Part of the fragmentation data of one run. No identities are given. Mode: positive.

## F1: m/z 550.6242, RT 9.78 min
111.1208=63,113.0626=49,135.0055=92,233.1161=50,237.1120=51,
253.1409=48,261.1557=48,265.1013=50,282.2892=52,284.8132=47,
298.3367=121,337.1563=54,490.2068=60,509.3185=101,550.6257=1000

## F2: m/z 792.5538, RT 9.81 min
86.1001=45,87.0357=50,117.0708=53,133.0877=85,146.9816=124,
147.1013=58,164.0087=97,184.0746=1000,185.0738=211,186.0782=157,
191.1754=46,203.1651=52,265.1577=43,421.2284=47,605.5545=94,
649.5203=59,651.5298=97,667.5188=44

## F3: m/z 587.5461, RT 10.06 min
135.0075=196,191.1748=66,193.0838=111,227.1232=62,235.1316=62,
239.0789=58,250.1706=53,270.9590=65,314.9980=161,447.3862=64,
485.3874=62,489.4206=64,521.3249=59,585.5236=63,587.5444=1000

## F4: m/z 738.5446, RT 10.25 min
95.0886=71,106.0763=69,135.0040=64,142.9435=72,177.1073=124,
184.0726=438,226.9510=73,237.1114=114,270.9781=87,277.1793=70,
312.9659=111,321.1413=67,363.1987=60,379.1065=61,397.3585=63,
417.2567=61,531.3396=64,738.5503=1000

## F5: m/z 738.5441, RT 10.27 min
123.0430=68,158.9654=37,166.9255=39,177.1506=42,179.0925=49,
184.0729=130,185.0776=49,199.1002=43,205.1393=48,219.0918=40,
226.9545=37,234.1243=47,251.1318=38,270.9733=120,305.1272=37,
413.2001=38,559.1682=40,738.5469=1000

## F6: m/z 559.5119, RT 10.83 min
123.0434=61,135.0041=193,161.0165=61,167.1481=61,176.0665=155,
181.0693=58,193.0857=61,203.1389=73,226.9565=78,232.9829=55,
240.0989=71,277.1288=59,353.1637=104,358.2023=71,367.1894=62,
556.4482=59,557.5029=260,559.5154=1000

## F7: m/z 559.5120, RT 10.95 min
90.0587=53,123.0447=87,132.9928=68,135.0044=56,137.0521=55,
177.0150=57,209.0901=53,211.0972=62,214.9443=61,226.9569=60,
237.1103=66,283.0910=68,301.1182=53,453.1714=63,471.2832=62,
557.4910=79,559.5135=1000

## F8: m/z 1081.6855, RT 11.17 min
158.9656=211,194.0270=54,226.9524=1000,252.9657=111,559.0037=59,
809.5779=77

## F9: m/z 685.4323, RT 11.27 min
124.0480=41,134.9954=48,176.0670=104,177.0173=39,179.0631=47,
210.1169=88,221.1176=47,223.0912=57,226.9458=64,238.1152=49,
301.1182=41,309.1457=43,321.1739=51,323.1414=51,395.1358=44,
411.1969=46,451.1711=41,685.4338=1000

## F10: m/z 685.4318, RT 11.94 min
496.2530=7,609.3921=7,685.4324=1000

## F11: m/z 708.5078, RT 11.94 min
291.1517=43,317.1766=48,495.2611=478,496.2697=108,533.3441=49,
551.2481=60,551.3263=851,552.3268=353,553.3593=63,554.3239=44,
607.3188=68,607.3906=1000,608.3920=466,609.3902=45,640.5146=63,
663.4492=640,664.4517=289,665.4635=120

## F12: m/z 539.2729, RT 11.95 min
123.0448=134,124.0552=91,161.1212=70,181.0839=69,237.1119=227,
252.2668=148,264.2686=1000,265.2756=161,267.1233=62,268.9600=83,
282.2765=334,299.3002=66,327.1209=63,351.1596=69,367.2202=67,
537.2473=72,537.2910=61,539.2809=185

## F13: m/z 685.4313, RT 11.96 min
552.3270=5,609.3918=5,685.4326=1000

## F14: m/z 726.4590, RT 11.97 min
685.4324=1000,686.4355=480,687.4384=101

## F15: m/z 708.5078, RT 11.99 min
439.2006=114,495.2631=875,496.2649=253,551.3259=1000,552.3289=348,
553.3318=111,607.3876=842,608.3907=380,609.3926=75,663.4548=462,
664.4542=211,665.4514=61

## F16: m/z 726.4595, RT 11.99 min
685.4329=1000,686.4357=463,687.4398=103

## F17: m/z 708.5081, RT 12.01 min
439.1993=109,495.2625=623,496.2652=199,497.2674=35,551.3244=1000,
552.3264=328,553.3334=54,607.3871=903,608.3923=359,609.3914=71,
663.4495=438,664.4571=192,665.4524=72

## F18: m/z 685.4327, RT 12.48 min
103.0087=27,163.0795=35,167.0737=27,179.0668=50,181.0865=35,
193.0550=35,251.1068=26,299.0969=28,309.1706=33,326.1616=32,
345.3113=25,381.1931=40,482.0862=29,555.5006=27,615.4881=53,
616.4879=48,683.6354=36,685.4354=1000

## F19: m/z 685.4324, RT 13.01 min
121.0712=56,123.0433=52,181.0884=63,193.0863=40,195.1017=44,
251.1290=50,295.1498=52,307.1311=41,319.2211=48,325.1617=73,
327.1906=53,335.1359=49,349.1718=45,369.2175=62,379.1796=48,
395.2438=42,497.2693=89,685.4371=1000

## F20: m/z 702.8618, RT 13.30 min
158.9647=131,184.0754=45,226.9504=1000,227.9517=58,294.9382=97,
362.9222=217,363.9324=31,430.9109=54,498.9084=39

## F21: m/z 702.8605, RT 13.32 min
158.9650=157,184.0758=58,200.9545=44,226.9509=1000,227.9552=50,
294.9439=52,362.9259=130,430.9097=49

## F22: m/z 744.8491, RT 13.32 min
95.0908=38,158.9621=56,184.0763=68,200.9525=1000,226.9510=293,
263.1287=38,268.9340=77,270.9798=78,310.9201=72,311.9258=40,
336.9240=330,404.9152=147,472.8437=55,472.8988=75,472.9887=48,
473.8871=53,514.8788=65,650.8712=53

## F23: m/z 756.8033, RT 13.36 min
146.9879=64,184.0736=1000,226.9493=260,271.9021=67,278.8918=87,
280.8923=272,282.8928=73,299.0484=69,346.8778=55,379.2879=61,
416.8698=130,538.7877=54,571.4510=94,573.4896=84,666.7910=69,
695.5202=76,737.9033=59

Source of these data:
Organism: Mus musculus
Instrument: maXis 4G
Sample: material: duodenum; extract: methanol-water (7:3); treatment: taurocholic acid gavage
Study: Bile acids gavage experiment
